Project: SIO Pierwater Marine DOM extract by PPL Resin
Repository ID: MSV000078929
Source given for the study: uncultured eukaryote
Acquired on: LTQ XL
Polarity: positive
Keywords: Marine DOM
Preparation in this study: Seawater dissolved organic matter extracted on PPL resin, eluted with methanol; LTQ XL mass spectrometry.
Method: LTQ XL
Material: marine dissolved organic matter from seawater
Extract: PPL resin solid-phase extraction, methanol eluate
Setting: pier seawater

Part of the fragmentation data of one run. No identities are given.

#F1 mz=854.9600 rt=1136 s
LARGE (> 50 %): 822.4899,823.4799,836.4929. MEDIUM (10–50 %): 727.5667,780.3936,781.4644,792.5656,793.4676,794.5102,795.5492,810.4784,811.5812,818.5248,819.5439,824.4766,837.3937. SMALL (≤ 10 %): 726.4706,767.4487.

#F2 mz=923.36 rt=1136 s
LARGE (> 50 %): 890.4971,891.5638,904.5424,905.5057. MEDIUM (10–50 %): 795.5637,848.6395,849.5074,858.4780,861.6559,862.6840,863.5455,872.5827,878.6855,879.6010,886.9080,887.7319. SMALL (≤ 10 %): 791.5843,833.4416.

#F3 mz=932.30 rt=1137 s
LARGE (> 50 %): 899.5192,913.5182. MEDIUM (10–50 %): 803.4012,857.5910,869.5933,871.5145,887.5349,888.5048,895.6164,896.6744,900.5873,914.5651. SMALL (≤ 10 %): 804.4328,829.5196,858.4651,867.4990,872.5381,901.6801.

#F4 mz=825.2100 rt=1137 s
LARGE (> 50 %): 792.4838,793.4959,806.5868,807.4998. MEDIUM (10–50 %): 697.5545,711.7656,749.4892,750.6414,751.5220,763.5743,764.4941,765.5623,780.6154,781.6224,789.5773,795.5657. SMALL (≤ 10 %): 693.4754,788.4777.

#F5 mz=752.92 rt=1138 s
LARGE (> 50 %): 720.3884,721.4277,734.4811,735.4200. MEDIUM (10–50 %): 624.6216,625.5203,677.5126,679.4755,692.4710,693.4747,702.3768,708.5443,709.4427,716.5551,717.4268. SMALL (≤ 10 %): 690.5782,691.5107,736.7164.

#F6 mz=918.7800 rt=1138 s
LARGE (> 50 %): 886.4704,900.5305. MEDIUM (10–50 %): 790.6282,844.7064,845.5256,858.5848,859.5263,874.5466,875.5688,882.5958,887.4858,888.5461,901.4826. SMALL (≤ 10 %): 772.5732,844.0927,854.5778,856.6061,857.9097.

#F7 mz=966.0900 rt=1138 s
LARGE (> 50 %): 933.4984,947.4942. MEDIUM (10–50 %): 557.2675,561.2521,687.3309,691.2499,817.2908,818.3359,821.4003,837.5649,905.5045,921.5695,922.5012,929.5666,934.4730,948.4760. SMALL (≤ 10 %): 838.4526,915.5369.

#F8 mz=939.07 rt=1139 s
LARGE (> 50 %): 906.5455,907.5608,920.5671. MEDIUM (10–50 %): 807.6121,810.6324,811.5308,864.5914,865.5703,876.6158,878.6001,879.6124,894.5318,895.5792,902.5307,903.6097,908.5899,921.5169. SMALL (≤ 10 %): 877.5790.

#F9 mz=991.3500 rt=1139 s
LARGE (> 50 %): 958.5308,959.5630,972.5527,973.5989. MEDIUM (10–50 %): 862.5604,863.6597,903.1631,917.6017,928.5499,929.5181,930.6567,931.6503,940.5947,946.5598,947.5942,954.6305,955.5330. SMALL (≤ 10 %): 859.4526.

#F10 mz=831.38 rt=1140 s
LARGE (> 50 %): 799.5502,813.5538. MEDIUM (10–50 %): 703.4114,757.3928,771.4684,787.4814,795.4390,798.6711,812.6861. SMALL (≤ 10 %): 685.5455,755.5585,767.4254,769.5558,770.5041,786.5108,794.5608,801.6300,814.4617.

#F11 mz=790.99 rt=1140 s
LARGE (> 50 %): 758.4208,759.4628,772.4964,773.4690. MEDIUM (10–50 %): 663.4645,716.5184,717.5485,728.5026,729.5246,730.4969,731.4155,746.4418,747.5402,754.5165,755.5151. SMALL (≤ 10 %): 662.4026,745.3355,761.5815.

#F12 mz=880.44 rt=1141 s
LARGE (> 50 %): 848.4926,862.4966. MEDIUM (10–50 %): 805.6262,806.4987,817.9484,818.6420,820.4863,821.5257,835.5802,836.5650,844.5387,847.5310,849.5768,850.7642,852.5054,861.7714,863.3378. SMALL (≤ 10 %): 738.5373.

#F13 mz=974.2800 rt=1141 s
LARGE (> 50 %): 941.5293,942.5547,955.5286. MEDIUM (10–50 %): 845.6541,899.6728,929.6011,930.6589,937.6404,938.5562,956.5579. SMALL (≤ 10 %): 846.5798,897.5043,909.6367,911.5504,912.4937,913.4303,914.5864,943.8452.

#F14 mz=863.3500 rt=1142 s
LARGE (> 50 %): 830.6690,831.5015,845.5245. MEDIUM (10–50 %): 735.2165,788.4592,789.4798,799.4756,801.4458,802.7081,803.6015,813.6103,818.5898,819.5351,827.5254,833.5571,844.6452. SMALL (≤ 10 %): 774.8317,835.5344.

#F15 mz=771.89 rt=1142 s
LARGE (> 50 %): 739.3903,753.5230. MEDIUM (10–50 %): 643.2834,697.5217,709.4891,711.4582,712.4164,727.3704,735.5011,740.4737,754.4725. SMALL (≤ 10 %): 644.4322,683.5440,707.3910,710.5751,728.5012,736.5717,743.5088.

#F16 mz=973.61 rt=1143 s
LARGE (> 50 %): 941.5388,955.5501. MEDIUM (10–50 %): 845.5818,899.6406,913.4175,928.6365,929.5974,937.6152,940.6912,942.4736,943.5945,954.7207. SMALL (≤ 10 %): 813.4998,897.6937,911.6246,923.5197,935.6300,936.8936.

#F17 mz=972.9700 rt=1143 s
LARGE (> 50 %): 940.5236,941.5081,954.6400. MEDIUM (10–50 %): 844.5139,845.6790,898.5557,899.6998,910.5266,912.5167,913.6451,928.5370,929.6832,936.5529,937.6013,955.6275. SMALL (≤ 10 %): 827.6004,911.5500,943.6804.

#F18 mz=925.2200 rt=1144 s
LARGE (> 50 %): 892.5699,893.5347,906.5482,907.5417. MEDIUM (10–50 %): 796.6600,797.6188,851.5663,862.6206,863.5026,880.5554,881.5184,888.6304,889.6605. SMALL (≤ 10 %): 849.5294,850.6002,864.5432,865.4971,887.5967.

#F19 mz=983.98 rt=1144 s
LARGE (> 50 %): 951.5541,965.5238. MEDIUM (10–50 %): 855.4999,909.6471,921.5510,923.5500,939.6062,940.5674,947.6384,952.5549,966.5220. SMALL (≤ 10 %): 856.5294,895.6110,907.4401,910.6545,919.3622,933.4448,948.5861.

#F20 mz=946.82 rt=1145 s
LARGE (> 50 %): 914.5182,915.5189,928.5518. MEDIUM (10–50 %): 818.6752,819.5011,872.5555,873.5256,884.4990,886.6017,887.5689,902.5809,903.5760,910.4820,929.4868. SMALL (≤ 10 %): 870.3035,885.5911,896.5259,911.5504.

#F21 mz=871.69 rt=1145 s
LARGE (> 50 %): 839.4679,853.4810. MEDIUM (10–50 %): 681.4378,743.5264,783.6557,797.5971,809.5139,811.5342,827.6278,835.5900,840.4222,841.5538,854.5024. SMALL (≤ 10 %): 725.5844,767.5173,795.4401,821.6354,843.5905.

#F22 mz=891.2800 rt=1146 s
LARGE (> 50 %): 858.4094,859.4784,873.5234. MEDIUM (10–50 %): 763.6270,816.5788,817.5420,830.6950,831.6583,846.5349,847.5082,854.5696,855.5845,872.5088. SMALL (≤ 10 %): 762.7061,828.5790,829.6091,841.5312,853.6427.

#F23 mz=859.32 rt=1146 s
LARGE (> 50 %): 826.4827,827.5416,841.5411. MEDIUM (10–50 %): 713.5203,731.5484,784.6943,785.5344,797.5590,798.8743,799.5424,814.5693,815.4985,822.5316,823.5368,840.5961. SMALL (≤ 10 %): 727.5034,782.4836,828.6316.

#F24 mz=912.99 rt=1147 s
LARGE (> 50 %): 880.4688,881.5654,894.5488,895.6279. MEDIUM (10–50 %): 784.5253,785.4685,851.6866,852.4993,853.5420,868.5281,869.5850,876.6500,877.5649,883.6428. SMALL (≤ 10 %): 837.7517,838.7995,839.6151,882.6031.

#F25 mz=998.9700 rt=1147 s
LARGE (> 50 %): 966.5784,967.5846,980.5796,981.6171. MEDIUM (10–50 %): 839.6527,870.5582,871.5778,924.5800,925.5510,934.4623,936.6947,937.7225,938.5861,939.5754,954.4730,955.5500,962.5546,963.5245.

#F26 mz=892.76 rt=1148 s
LARGE (> 50 %): 860.4688,874.4915. MEDIUM (10–50 %): 764.5792,818.5181,819.5156,832.5219,833.5390,848.5013,849.4562,856.4910,861.4732,875.5834. SMALL (≤ 10 %): 760.3132,790.3381,830.5542,831.5325,862.5657,863.6729.

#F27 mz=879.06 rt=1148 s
LARGE (> 50 %): 846.4567,847.5454,860.4632,861.4824. MEDIUM (10–50 %): 750.2746,751.4202,804.4616,805.4697,816.5809,817.5250,818.5299,819.5119,834.5558,835.4101,842.5775,843.5999. SMALL (≤ 10 %): 773.1783,791.5825.

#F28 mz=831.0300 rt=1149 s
LARGE (> 50 %): 798.3866,799.4233,812.4814,813.4016. MEDIUM (10–50 %): 755.6872,756.6111,757.6143,768.4554,769.4776,770.4580,771.5311,786.5372,787.4828,794.4530. SMALL (≤ 10 %): 699.5245,702.7556,703.5543,800.4124.

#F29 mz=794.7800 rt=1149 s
LARGE (> 50 %): 762.3878,776.4901. MEDIUM (10–50 %): 666.4467,667.4800,720.3679,721.3398,734.3804,735.4091,750.4430,751.5562,763.4164,764.4506,777.4494. SMALL (≤ 10 %): 633.4340,719.3815,731.7161,733.3836,765.4974.

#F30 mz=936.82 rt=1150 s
LARGE (> 50 %): 904.4352,905.4859,918.5323. MEDIUM (10–50 %): 808.4640,809.4425,862.5709,863.4830,874.5662,876.5280,877.5944,892.4901,893.6295,900.5630,919.5708. SMALL (≤ 10 %): 860.4694,872.5009,901.6506,917.8831.

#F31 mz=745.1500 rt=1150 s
LARGE (> 50 %): 712.4106,713.4321,726.4545,727.4125. MEDIUM (10–50 %): 616.4287,617.4938,671.3990,683.4503,684.4642,685.4030,694.3888,700.4578,701.4256,708.4626,709.4780. SMALL (≤ 10 %): 627.4200,657.4407,669.3986.

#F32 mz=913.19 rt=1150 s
LARGE (> 50 %): 880.5442,881.5082,894.4581,895.4780. MEDIUM (10–50 %): 784.4577,785.5918,838.4382,839.5541,852.6088,853.5505,868.4954,869.5038,876.5331,877.5765,879.9116,883.6118. SMALL (≤ 10 %): 836.3987,851.5659.

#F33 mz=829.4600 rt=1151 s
LARGE (> 50 %): 797.5114,811.4926. MEDIUM (10–50 %): 701.4473,755.3619,767.5157,769.4763,779.4057,785.5098,793.5513,796.6270,812.6198. SMALL (≤ 10 %): 683.6202,727.4905,741.3776,753.4753,765.3155,798.5521,799.3904.

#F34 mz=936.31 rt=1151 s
LARGE (> 50 %): 903.4854,917.5145. MEDIUM (10–50 %): 807.4868,861.5687,875.4965,891.5114,892.5853,899.6137,904.4929,918.6468. SMALL (≤ 10 %): 789.4040,808.5112,859.5690,862.5047,873.5444,885.5092,905.4907,907.6354.

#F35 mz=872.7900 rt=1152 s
LARGE (> 50 %): 840.4517,854.4754. MEDIUM (10–50 %): 744.4709,784.4926,798.4828,799.5251,810.4796,812.4678,813.5475,822.4077,828.4899,829.4890,836.6133,837.5468,841.4572,855.5374. SMALL (≤ 10 %): 745.5950,754.5045.

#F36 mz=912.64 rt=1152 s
LARGE (> 50 %): 880.4461,894.4548. MEDIUM (10–50 %): 784.5386,824.5577,838.5478,852.4881,853.6590,868.6236,876.6031,881.4446,895.5450. SMALL (≤ 10 %): 740.4199,785.4997,850.5222,851.6179,862.6008,869.5269,882.7939.

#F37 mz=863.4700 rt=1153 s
LARGE (> 50 %): 831.3979,845.4396. MEDIUM (10–50 %): 735.5875,789.6075,801.5157,803.4056,813.3583,819.5324,827.5338,832.5672. SMALL (≤ 10 %): 677.4035,731.5611,761.5712,775.5082,787.5912,817.5353,818.7900,833.5740.

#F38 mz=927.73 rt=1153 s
LARGE (> 50 %): 895.4777,909.4910. MEDIUM (10–50 %): 799.4951,853.5025,865.5168,867.6120,883.5613,891.4113,896.5176,897.6768,910.5154. SMALL (≤ 10 %): 781.6207,825.4272,839.3991,863.4497,869.5486,889.5246,899.4304.

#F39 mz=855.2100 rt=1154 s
LARGE (> 50 %): 822.5253,823.5334,836.5005,837.5051. MEDIUM (10–50 %): 727.5677,766.6199,780.6098,781.4237,792.5471,794.4943,795.4793,810.5439,811.4444,819.6676,824.6052. SMALL (≤ 10 %): 793.4193,818.6473,825.4759.

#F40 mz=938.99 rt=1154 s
LARGE (> 50 %): 906.5115,907.5020,920.5470. MEDIUM (10–50 %): 810.5080,811.5594,864.5388,865.4904,876.5016,877.4473,878.5002,879.4437,894.5270,895.5997,902.4308,921.4560. SMALL (≤ 10 %): 888.5268,903.4857,909.6337.

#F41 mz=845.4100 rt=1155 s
LARGE (> 50 %): 813.5120. MEDIUM (10–50 %): 717.5268,771.4752,783.3851,785.5847,801.5356,809.4505,812.7258,826.7646,827.5187. SMALL (≤ 10 %): 769.5535,795.4599,800.6915,807.3703,808.8042,814.4786,815.5253,817.6256.

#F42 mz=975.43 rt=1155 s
LARGE (> 50 %): 942.5258,943.4954,956.5687,957.6481. MEDIUM (10–50 %): 846.6542,847.5551,857.5729,901.6414,912.4659,915.5342,930.5290,931.6463,938.6002,939.6038. SMALL (≤ 10 %): 900.6409,910.5240,913.5245,924.5718.

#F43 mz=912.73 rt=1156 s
LARGE (> 50 %): 880.4544,894.5152. MEDIUM (10–50 %): 784.5649,838.5695,839.5638,850.6187,851.5644,852.5565,853.6600,868.5546,876.4713,881.5159,895.4584. SMALL (≤ 10 %): 766.2642,785.4391,848.4749,866.4595,869.6588.

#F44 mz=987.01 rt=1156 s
LARGE (> 50 %): 954.5288,955.5425,968.5712. MEDIUM (10–50 %): 858.5927,859.5928,912.5844,922.5582,926.7756,942.6486,943.6501,950.6136,951.6655,969.6025. SMALL (≤ 10 %): 913.6509,924.7119,925.5808,927.4866,942.0013.

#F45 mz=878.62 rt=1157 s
LARGE (> 50 %): 846.4385,860.4950. MEDIUM (10–50 %): 750.6731,802.4876,804.4565,816.6044,818.3000,819.5066,834.5220,835.5810,842.5535,847.5342,861.5591. SMALL (≤ 10 %): 734.3832,805.4548,817.5596,848.3680,851.1581.

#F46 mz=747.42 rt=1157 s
LARGE (> 50 %): 715.4524,729.5196. MEDIUM (10–50 %): 673.4194,685.4412,687.4223,703.5723,711.3818,714.6292,728.5850. SMALL (≤ 10 %): 617.4948,619.5152,629.4155,659.5334,671.3978,702.7562,716.5079,717.5058,730.4495.

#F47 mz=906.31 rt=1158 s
LARGE (> 50 %): 873.4820. MEDIUM (10–50 %): 777.5784,831.4946,845.5283,861.4849,862.5660,869.5565,874.5063,887.5163,888.5551. SMALL (≤ 10 %): 778.6088,841.6199,843.5239,844.4854,846.5521,847.5946,870.5953,875.5556.

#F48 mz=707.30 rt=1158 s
LARGE (> 50 %): 674.4466,675.4157,689.4377. MEDIUM (10–50 %): 579.4269,633.3645,645.5005,646.5332,647.3941,662.4899,663.4103,671.4525,688.5192. SMALL (≤ 10 %): 619.4103,631.4512,632.5428,656.3295,670.5657,677.4183.

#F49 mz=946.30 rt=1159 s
LARGE (> 50 %): 913.4710,927.5238. MEDIUM (10–50 %): 817.6092,871.5729,885.5813,901.6149,902.5113,909.5239,914.4998,915.4282,928.5181. SMALL (≤ 10 %): 857.6147,869.7197,881.6523,883.5735,886.5168,900.9824,910.6506.

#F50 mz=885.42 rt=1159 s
LARGE (> 50 %): 853.5534,867.5699. MEDIUM (10–50 %): 757.5080,797.6599,811.5358,823.4246,824.9199,825.7272,840.7632,841.6447,848.9888,849.6867,852.5961,854.6826,866.8111. SMALL (≤ 10 %): 725.6240,809.5362,868.6332.

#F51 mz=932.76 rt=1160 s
LARGE (> 50 %): 900.4965,914.5010. MEDIUM (10–50 %): 804.6795,858.5656,859.5031,870.5168,872.6210,873.6469,888.5760,889.5157,896.3857,901.5494,915.4835. SMALL (≤ 10 %): 771.5399,856.5630,868.3895,882.3806,904.4648.

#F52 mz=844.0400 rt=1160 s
LARGE (> 50 %): 811.4940,825.4700. MEDIUM (10–50 %): 715.5247,769.4212,781.4831,783.5416,799.5242,800.5131,807.5740,812.5098,826.5145. SMALL (≤ 10 %): 716.4722,755.5028,782.4854,784.5840,808.6016,810.8730,813.5911.

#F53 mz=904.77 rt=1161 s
LARGE (> 50 %): 872.5239,886.5991. MEDIUM (10–50 %): 776.5695,830.5385,844.5883,845.4761,860.5116,868.6693,873.5602,887.6462. SMALL (≤ 10 %): 817.5118,831.5302,842.5894,843.5552,854.5189,861.4490,869.6339,874.5267.

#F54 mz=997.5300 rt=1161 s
LARGE (> 50 %): 964.5872,965.5482,979.5195. MEDIUM (10–50 %): 869.0421,869.6855,923.7931,935.6936,936.8088,937.6869,952.6405,953.5391,960.7725,961.6101,978.5431. SMALL (≤ 10 %): 922.4709,934.1763,967.7144,980.5291.

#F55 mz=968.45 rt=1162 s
LARGE (> 50 %): 935.5522,936.5549,949.5557. MEDIUM (10–50 %): 835.5028,839.7189,907.7296,923.5918,924.5867,931.5735,932.6334,950.5993. SMALL (≤ 10 %): 879.5704,893.6410,894.5616,908.5705,909.7204,937.5869,939.7617.

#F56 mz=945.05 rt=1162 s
LARGE (> 50 %): 912.4758,913.4747,926.4902,927.5275. MEDIUM (10–50 %): 799.5328,816.5290,817.4728,871.6173,882.5258,883.4793,884.5916,885.5414,900.5602,901.5257,908.6474,909.5743. SMALL (≤ 10 %): 856.5850,870.7101.

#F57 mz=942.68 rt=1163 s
LARGE (> 50 %): 910.5107,924.5498. MEDIUM (10–50 %): 868.5447,880.5505,898.5036,911.5917,925.6319. SMALL (≤ 10 %): 797.7087,814.6088,815.4698,827.8638,854.2770,878.5159,883.6987,892.4954,899.5375,906.6002,912.7780.

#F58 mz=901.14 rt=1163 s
LARGE (> 50 %): 868.4656,869.4717,882.4300,883.4883. MEDIUM (10–50 %): 826.2463,827.4921,838.4396,839.5419,840.5230,841.5009,850.5227,856.5445,857.5865,864.4700,865.4133. SMALL (≤ 10 %): 772.5806,773.4478,871.6013.

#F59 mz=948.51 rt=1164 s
LARGE (> 50 %): 915.6779,916.5832,929.5981,930.5449. MEDIUM (10–50 %): 820.4901,873.6268,874.5766,885.6528,886.5032,887.5801,888.6086,903.5670,904.5479,911.5978,912.5948,917.5129,931.6022. SMALL (≤ 10 %): 859.6331.

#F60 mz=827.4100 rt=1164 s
LARGE (> 50 %): 795.5380,809.5182. MEDIUM (10–50 %): 699.4152,751.4428,753.4826,765.5289,767.5007,783.5258,791.4064,794.6999,797.6115,808.8954. SMALL (≤ 10 %): 681.4626,709.5317,739.5870,752.7540,777.3853,782.7300.

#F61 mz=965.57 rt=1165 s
LARGE (> 50 %): 817.3585,932.7161,933.5891,946.7812,947.5984. MEDIUM (10–50 %): 557.3308,561.1917,687.2780,691.3193,821.3055,837.6006,891.5916,903.4792,905.5328,921.6428,929.6719,934.7108,948.4337.

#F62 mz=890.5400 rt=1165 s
LARGE (> 50 %): 858.5168,872.4647. MEDIUM (10–50 %): 762.4955,816.4620,828.5129,829.4878,830.5021,831.4657,846.6810,854.4510,857.8169,859.5238,860.5416,862.6392,873.5744. SMALL (≤ 10 %): 788.6498,801.7041,814.6332.

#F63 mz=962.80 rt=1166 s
LARGE (> 50 %): 930.4510,931.5422,944.4709. MEDIUM (10–50 %): 834.5594,835.4917,888.5426,902.4805,903.5021,918.5397,919.6862,926.6102,933.6310,945.5947. SMALL (≤ 10 %): 874.6251,887.6450,900.4548,912.5358,927.5669.

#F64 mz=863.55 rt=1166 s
LARGE (> 50 %): 831.4362,845.4455. MEDIUM (10–50 %): 735.3503,789.5639,801.5291,803.4990,819.4090,827.3925,832.4041. SMALL (≤ 10 %): 717.6309,719.4667,775.5143,787.4203,804.6265,813.4682,833.4841,835.5566,846.3700.

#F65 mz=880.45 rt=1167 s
LARGE (> 50 %): 847.7825,848.5351,862.6036. MEDIUM (10–50 %): 752.6746,804.5032,805.4858,806.5163,816.5345,818.5544,819.8753,820.5850,835.7618,836.5590,844.6033,849.5226,861.7399,863.4575. SMALL (≤ 10 %): 830.4937.

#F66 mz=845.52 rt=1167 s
LARGE (> 50 %): 813.4578,827.4725. MEDIUM (10–50 %): 771.5385,783.4451,785.4992,801.4896,809.5278. SMALL (≤ 10 %): 701.5054,713.5751,717.5620,741.3358,769.5375,795.3824,814.4424,815.4084,817.7182,828.2940,836.1824.

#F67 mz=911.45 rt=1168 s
LARGE (> 50 %): 879.5192,893.5445. MEDIUM (10–50 %): 783.6033,837.4794,851.6130,867.5201,875.6944,878.6572,892.5923. SMALL (≤ 10 %): 695.3902,809.5073,836.4988,849.5771,853.4861,866.5615,880.3423,881.7206,894.4594.

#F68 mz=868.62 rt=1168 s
LARGE (> 50 %): 836.4420,850.4856. MEDIUM (10–50 %): 794.4055,806.3264,808.5971,809.7306,818.4621,824.4380,825.6177,832.4202,837.4006,851.4594. SMALL (≤ 10 %): 708.4732,722.5355,740.5108,764.7402,795.4130,840.3764.

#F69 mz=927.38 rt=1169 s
LARGE (> 50 %): 894.5349,895.5600,908.6052,909.6088. MEDIUM (10–50 %): 798.4792,799.5505,852.5550,853.5650,865.5811,866.5003,867.5294,876.7068,882.5704,883.5711,890.6341,891.6645,897.6746. SMALL (≤ 10 %): 864.6470.

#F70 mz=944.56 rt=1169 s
LARGE (> 50 %): 911.7518,912.5601,926.5848. MEDIUM (10–50 %): 816.4640,856.6448,869.7067,870.5463,882.5707,884.6050,885.6486,899.6052,900.5613,907.8893,908.5313,913.4468,914.5887,925.6962,927.5861.

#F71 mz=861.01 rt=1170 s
LARGE (> 50 %): 828.4954,829.4791,842.5174. MEDIUM (10–50 %): 732.5350,733.4753,787.4896,800.5123,801.4681,816.5168,817.5469,824.5846,825.5807,843.4604. SMALL (≤ 10 %): 729.5080,786.5574,798.4741,799.5248,822.4860.

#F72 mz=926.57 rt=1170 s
LARGE (> 50 %): 894.4781,908.3318. MEDIUM (10–50 %): 798.5745,852.4482,864.7194,866.3862,867.5336,881.7994,882.7254,890.5588,893.6309,895.5220,909.4169. SMALL (≤ 10 %): 810.6840,846.5167,853.4109,862.5258,863.9717.

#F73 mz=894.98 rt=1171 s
LARGE (> 50 %): 862.5035,863.4836,876.5357,877.5755. MEDIUM (10–50 %): 766.4952,767.5875,819.6559,820.7309,821.6430,832.5923,833.5648,834.5658,835.5804,850.6111,851.6523,858.0001,858.6134,859.7170.

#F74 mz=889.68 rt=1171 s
LARGE (> 50 %): 857.4843,871.5168. MEDIUM (10–50 %): 761.6210,813.6103,815.4704,827.6203,829.5516,845.4729,853.7147,858.5125,859.7097,872.5355. SMALL (≤ 10 %): 757.4545,787.4814,801.5416,825.4370,846.4518,861.4742.
